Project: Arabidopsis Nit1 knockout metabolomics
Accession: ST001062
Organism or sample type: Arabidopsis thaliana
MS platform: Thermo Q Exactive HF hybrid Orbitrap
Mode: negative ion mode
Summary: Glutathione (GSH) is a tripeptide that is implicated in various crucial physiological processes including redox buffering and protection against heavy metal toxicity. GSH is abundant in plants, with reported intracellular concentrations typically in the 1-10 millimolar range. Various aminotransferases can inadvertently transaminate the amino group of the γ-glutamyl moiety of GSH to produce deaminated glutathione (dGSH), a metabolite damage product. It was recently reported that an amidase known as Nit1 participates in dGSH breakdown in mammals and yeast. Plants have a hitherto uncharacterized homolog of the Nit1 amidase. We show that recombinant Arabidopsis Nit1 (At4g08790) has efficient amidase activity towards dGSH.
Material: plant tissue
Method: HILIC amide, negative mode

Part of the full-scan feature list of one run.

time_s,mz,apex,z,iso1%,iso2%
63,353.013,4.3e5,-,-,-
63,346.113,2.8e5,-,-,-
64,178.880,2.7e6,1,2,40
64,121.028,2.4e6,1,8,-
64,158.924,1.5e6,-,-,-
64,158.900,7.6e5,1,5,5
64,285.841,6.8e5,-,-,-
64,200.881,6.0e5,-,-,-
64,381.232,4.4e5,-,-,-
64,227.865,4.3e5,-,-,-
64,201.876,4.2e5,1,11,-
64,155.906,3.6e5,-,-,-
64,251.132,3.6e5,-,-,-
64,228.864,3.0e5,-,-,-
64,138.940,8.4e5,-,-,-
64,154.914,2.8e5,-,-,-
64,142.952,2.6e5,-,-,-
65,169.013,9.1e5,1,8,-
65,162.982,4.5e5,-,-,-
65,118.991,4.0e5,-,-,-
65,264.830,1.9e6,-,-,-
65,353.201,9.8e5,1,19,-
65,266.827,8.2e5,-,-,-
65,150.001,5.6e5,-,-,-
65,248.859,2.5e5,-,-,-
66,206.854,1.2e6,-,-,-
66,241.823,1.2e6,-,-,-
66,243.820,7.5e5,-,-,-
66,301.835,4.0e5,-,-,-
66,208.851,4.0e5,-,-,-
66,299.035,1.0e6,1,13,-
66,183.848,7.9e5,-,-,-
66,278.829,6.1e5,-,-,-
66,218.817,5.0e5,-,-,-
66,185.845,4.9e5,-,-,-
66,220.814,4.7e5,-,-,-
66,280.826,3.9e5,-,-,-
66,176.874,3.7e5,-,-,-
66,297.153,3.1e5,1,20,-
66,128.034,2.2e6,-,-,-
66,107.024,1.7e6,1,6,7
66,402.261,1.1e6,1,19,-
66,375.242,1.0e6,1,18,-
66,144.922,1.0e6,-,-,-
66,209.085,5.4e5,-,-,-
66,155.873,3.8e5,-,-,-
66,425.258,2.9e5,-,-,-
66,191.019,2.4e5,-,-,-
67,100.932,3.8e6,-,-,-
67,387.052,2.5e6,1,16,12
67,325.185,1.6e6,1,21,5
67,116.927,1.3e6,-,-,-
67,160.841,1.1e6,1,4,100
67,231.932,1.1e6,-,-,-
67,115.920,8.5e5,-,-,-
67,98.024,5.1e5,-,-,-
67,255.054,4.7e5,-,-,-
67,101.933,4.3e5,-,-,-
67,164.011,4.2e5,-,-,-
67,226.996,4.2e5,-,-,-
67,133.013,4.0e5,-,-,-
67,211.061,3.6e5,-,-,-
67,173.925,3.6e5,-,-,-
67,164.835,3.5e5,-,-,-
67,152.017,3.4e5,-,-,-
67,187.941,3.1e5,-,-,-
67,119.906,3.1e5,-,-,-
67,158.978,2.7e5,-,-,-
67,128.958,2.6e5,-,-,-
67,289.110,2.6e5,-,-,-
67,129.935,2.5e5,-,-,-
67,160.022,2.5e5,-,-,-
67,101.023,1.3e6,1,3,-
67,257.819,1.2e6,-,-,-
67,255.822,1.2e6,-,-,-
67,213.040,5.3e5,-,-,-
67,267.160,4.3e5,-,-,-
67,132.867,4.0e5,-,-,-
67,259.816,3.8e5,-,-,-
67,290.042,2.8e5,-,-,-
68,397.227,7.4e5,1,23,-
68,106.040,6.0e5,-,-,-
68,146.965,4.2e5,-,-,-
68,120.056,4.1e5,-,-,-
68,92.024,2.7e5,-,-,-
68,311.169,1.2e6,-,-,-
68,205.035,2.6e5,-,-,-
69,146.996,5.0e5,-,-,-
69,221.082,6.2e5,-,-,-
69,277.145,2.6e5,-,-,-
70,200.020,3.8e6,1,8,-
70,72.992,3.2e6,1,2,-
70,128.034,2.3e6,-,-,-
70,99.008,1.8e6,1,5,-
70,115.003,1.3e6,1,4,-
70,347.026,8.1e5,-,-,-
70,259.003,7.3e5,1,10,-
70,145.013,6.7e5,-,-,-
70,89.023,6.6e5,-,-,-
70,154.998,6.2e5,-,-,-
